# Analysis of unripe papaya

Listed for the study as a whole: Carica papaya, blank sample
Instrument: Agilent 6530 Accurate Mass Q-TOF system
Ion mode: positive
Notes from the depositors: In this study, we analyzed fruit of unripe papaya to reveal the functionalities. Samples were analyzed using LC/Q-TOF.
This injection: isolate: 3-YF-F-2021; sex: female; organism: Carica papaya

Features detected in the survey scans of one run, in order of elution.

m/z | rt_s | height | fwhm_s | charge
312.361 | 2321 | 1.3e3 | 20 | -
572.427 | 2321 | 1.4e3 | 6 | -
686.197 | 2321 | 1.2e3 | 37 | 1
449.329 | 2322 | 1.3e3 | 8 | -
427.309 | 2322 | 1.3e3 | 5 | -
172.096 | 2327 | 1.9e3 | 6 | -
493.361 | 2328 | 1.2e3 | 3 | -
130.050 | 2328 | 1.4e3 | 1 | -
449.329 | 2330 | 1.3e3 | 3 | 2
130.048 | 2330 | 1.3e3 | 3 | -
628.369 | 2331 | 1.2e3 | 8 | -
363.251 | 2331 | 1.3e3 | 25 | -
427.372 | 2332 | 3.3e3 | 68 | -
172.099 | 2332 | 1.7e3 | 2 | -
449.333 | 2332 | 1.3e3 | 4 | -
226.179 | 2332 | 2.0e3 | 24 | -
659.403 | 2333 | 1.6e3 | 28 | -
452.326 | 2333 | 1.2e3 | 4 | -
130.052 | 2333 | 1.6e3 | 5 | -
444.390 | 2333 | 1.6e3 | 15 | -
572.425 | 2334 | 1.8e3 | 14 | 1
688.498 | 2335 | 3.3e3 | 9 | -
709.425 | 2335 | 1.2e3 | 7 | -
155.147 | 2335 | 1.3e3 | 15 | -
207.161 | 2336 | 1.1e3 | 3 | -
689.502 | 2336 | 1.4e3 | 8 | -
130.049 | 2336 | 1.3e3 | 5 | -
452.316 | 2336 | 1.2e3 | 7 | -
484.381 | 2338 | 1.2e3 | 13 | -
444.389 | 2339 | 1.5e3 | 2 | -
172.096 | 2340 | 1.9e3 | 9 | -
659.413 | 2340 | 1.3e3 | 2 | -
130.050 | 2340 | 1.3e3 | 5 | -
663.458 | 2341 | 1.2e3 | 2 | -
244.189 | 2342 | 1.7e3 | 24 | -
700.567 | 2342 | 1.2e3 | 33 | -
340.391 | 2344 | 2.4e3 | 128 | -
452.326 | 2344 | 1.2e3 | 1 | -
312.359 | 2346 | 1.4e3 | 13 | -
226.178 | 2346 | 1.6e3 | 1 | -
572.437 | 2346 | 1.1e3 | 3 | -
171.147 | 2346 | 2.8e3 | 197 | -
230.245 | 2347 | 1.3e3 | 17 | -
226.180 | 2348 | 1.7e3 | 5 | -
179.068 | 2348 | 1.4e3 | 5 | -
155.148 | 2348 | 1.3e3 | 8 | -
659.400 | 2352 | 1.2e3 | 2 | -
172.099 | 2352 | 1.7e3 | 2 | -
155.151 | 2352 | 1.4e3 | 2 | -
228.196 | 2355 | 2.5e3 | 8 | -
444.392 | 2355 | 1.6e3 | 24 | -
640.583 | 2356 | 2.7e3 | 15 | 1
244.189 | 2357 | 1.4e3 | 9 | -
427.366 | 2358 | 2.5e3 | 3 | -
230.246 | 2358 | 1.3e3 | 9 | -
516.421 | 2358 | 1.1e3 | 15 | -
663.464 | 2358 | 1.3e3 | 3 | -
494.561 | 2360 | 1.6e3 | 11 | -
572.434 | 2360 | 1.3e3 | 8 | -
172.096 | 2361 | 2.2e3 | 21 | -
568.472 | 2361 | 1.3e3 | 8 | 1
502.409 | 2361 | 1.4e3 | 10 | -
726.618 | 2362 | 1.4e3 | 20 | -
244.187 | 2362 | 1.3e3 | 2 | -
172.098 | 2365 | 1.7e3 | 2 | -
130.158 | 2365 | 1.8e3 | 59 | -
193.144 | 2365 | 1.3e3 | 27 | -
312.360 | 2366 | 1.3e3 | 17 | -
124.086 | 2366 | 1.2e3 | 29 | -
122.095 | 2368 | 1.5e3 | 56 | -
377.267 | 2368 | 3.4e3 | 27 | -
244.189 | 2368 | 1.4e3 | 6 | -
502.406 | 2368 | 1.3e3 | 7 | -
155.148 | 2368 | 1.2e3 | 3 | -
172.096 | 2369 | 2.1e3 | 6 | -
405.299 | 2370 | 1.2e3 | 34 | -
480.422 | 2370 | 1.5e3 | 10 | -
193.142 | 2371 | 1.2e3 | 6 | -
427.308 | 2371 | 1.3e3 | 2 | -
244.187 | 2371 | 1.2e3 | 2 | -
444.393 | 2371 | 1.4e3 | 10 | -
392.362 | 2372 | 1.2e3 | 2 | -
698.587 | 2372 | 1.6e3 | 24 | -
244.190 | 2372 | 1.1e3 | 4 | -
628.374 | 2373 | 1.3e3 | 31 | -
684.560 | 2373 | 1.3e3 | 16 | -
447.344 | 2374 | 1.5e3 | 48 | -
572.440 | 2374 | 1.2e3 | 2 | -
244.188 | 2374 | 1.2e3 | 2 | -
726.620 | 2375 | 1.2e3 | 2 | -
155.148 | 2375 | 1.2e3 | 4 | -
436.395 | 2375 | 2.0e3 | 12 | -
244.191 | 2377 | 1.3e3 | 7 | -
155.145 | 2377 | 1.1e3 | 8 | -
528.412 | 2378 | 1.2e3 | 10 | -
115.085 | 2378 | 2.7e3 | 98 | -
392.367 | 2378 | 1.7e3 | 12 | -
610.571 | 2379 | 1.3e3 | 14 | -
452.326 | 2379 | 1.2e3 | 4 | -
510.415 | 2380 | 1.4e3 | 4 | 1
730.509 | 2380 | 1.5e3 | 5 | -
663.464 | 2381 | 1.2e3 | 5 | -
172.097 | 2383 | 2.4e3 | 14 | -
117.092 | 2383 | 1.2e3 | 15 | -
193.143 | 2385 | 1.2e3 | 11 | -
452.321 | 2386 | 1.4e3 | 11 | -
700.580 | 2386 | 1.1e3 | 3 | -
528.414 | 2386 | 1.2e3 | 9 | 1
660.492 | 2387 | 1.3e3 | 9 | -
228.194 | 2387 | 3.5e3 | 58 | -
727.618 | 2387 | 1.2e3 | 11 | -
452.337 | 2387 | 1.1e3 | 2 | -
547.399 | 2387 | 1.9e3 | 16 | -
179.069 | 2387 | 1.2e3 | 27 | -
740.634 | 2388 | 2.2e3 | 36 | -
155.152 | 2388 | 1.4e3 | 2 | -
338.340 | 2388 | 1.2e3 | 4 | -
712.603 | 2388 | 2.0e3 | 38 | 1
428.380 | 2388 | 1.2e3 | 14 | -
158.081 | 2388 | 1.4e3 | 15 | -
698.586 | 2388 | 2.0e3 | 30 | -
193.141 | 2388 | 1.2e3 | 2 | -
226.178 | 2389 | 2.0e3 | 60 | -
516.422 | 2389 | 1.5e3 | 7 | -
163.128 | 2389 | 2.9e3 | 2 | -
172.096 | 2389 | 2.9e3 | 26 | -
684.551 | 2389 | 2.1e3 | 21 | -
933.767 | 2389 | 1.4e3 | 7 | 1
377.266 | 2389 | 1.3e3 | 6 | -
726.618 | 2389 | 1.8e3 | 35 | -
155.147 | 2390 | 1.2e3 | 8 | -
510.417 | 2390 | 1.1e3 | 2 | -
489.395 | 2390 | 1.3e3 | 8 | -
741.634 | 2391 | 1.3e3 | 7 | -
670.558 | 2391 | 1.2e3 | 21 | -
403.230 | 2391 | 1.1e3 | 3 | -
516.420 | 2392 | 1.3e3 | 11 | -
699.587 | 2392 | 1.2e3 | 10 | -
489.395 | 2392 | 1.2e3 | 13 | 1
244.189 | 2392 | 2.0e3 | 19 | -
628.372 | 2392 | 1.3e3 | 12 | -
428.377 | 2394 | 1.6e3 | 9 | -
230.246 | 2395 | 1.3e3 | 32 | -
398.230 | 2395 | 2.9e3 | 122 | -
685.199 | 2395 | 1.1e3 | 26 | -
447.348 | 2397 | 1.2e3 | 4 | -
130.050 | 2397 | 2.2e3 | 26 | -
452.323 | 2397 | 1.4e3 | 5 | -
684.547 | 2398 | 1.7e3 | 6 | 1
193.145 | 2398 | 1.2e3 | 11 | -
547.402 | 2399 | 1.1e3 | 3 | -
447.341 | 2399 | 1.1e3 | 4 | -
155.150 | 2399 | 1.3e3 | 6 | -
115.085 | 2400 | 2.6e3 | 76 | -
547.394 | 2400 | 1.5e3 | 2 | -
686.196 | 2403 | 1.2e3 | 12 | -
452.326 | 2403 | 1.7e3 | 4 | -
207.160 | 2403 | 1.2e3 | 7 | -
158.081 | 2404 | 1.3e3 | 7 | -
600.444 | 2405 | 1.5e3 | 5 | -
193.142 | 2405 | 1.1e3 | 9 | -
663.460 | 2406 | 1.7e3 | 18 | -
244.186 | 2406 | 1.2e3 | 3 | -
613.179 | 2407 | 3.1e3 | 25 | -
600.457 | 2407 | 1.3e3 | 6 | -
684.554 | 2407 | 1.7e3 | 15 | -
114.090 | 2407 | 1.5e3 | 38 | -
402.353 | 2408 | 1.4e3 | 4 | 1
155.148 | 2409 | 1.4e3 | 4 | -
684.546 | 2409 | 1.3e3 | 2 | -
440.358 | 2409 | 1.3e3 | 4 | -
614.177 | 2409 | 1.4e3 | 26 | -
452.323 | 2409 | 1.3e3 | 1 | -
244.190 | 2410 | 1.2e3 | 4 | -
712.602 | 2410 | 1.2e3 | 9 | -
405.298 | 2410 | 1.3e3 | 7 | -
450.350 | 2410 | 1.2e3 | 2 | -
628.374 | 2411 | 1.2e3 | 13 | -
402.356 | 2411 | 1.2e3 | 4 | -
369.425 | 2414 | 2.5e3 | 36 | -
436.344 | 2414 | 1.3e3 | 2 | -
312.354 | 2414 | 1.2e3 | 4 | -
572.459 | 2415 | 1.1e3 | 5 | -
435.321 | 2416 | 1.3e3 | 15 | -
149.119 | 2416 | 1.2e3 | 3 | -
430.245 | 2416 | 1.2e3 | 2 | -
436.340 | 2417 | 2.2e3 | 11 | -
488.388 | 2417 | 1.8e3 | 3 | -
150.026 | 2417 | 3.5e3 | 9 | -
394.293 | 2418 | 1.9e3 | 8 | -
532.410 | 2418 | 1.4e3 | 10 | -
423.328 | 2419 | 2.5e3 | 12 | -
280.161 | 2419 | 2.4e3 | 9 | -
261.146 | 2419 | 3.3e3 | 9 | 1
312.358 | 2419 | 1.3e3 | 7 | -
121.028 | 2419 | 1.2e3 | 2 | -
413.264 | 2419 | 3.5e3 | 10 | 1
531.405 | 2420 | 3.4e3 | 18 | -
450.343 | 2420 | 2.5e3 | 11 | 1
430.241 | 2420 | 1.7e3 | 10 | -
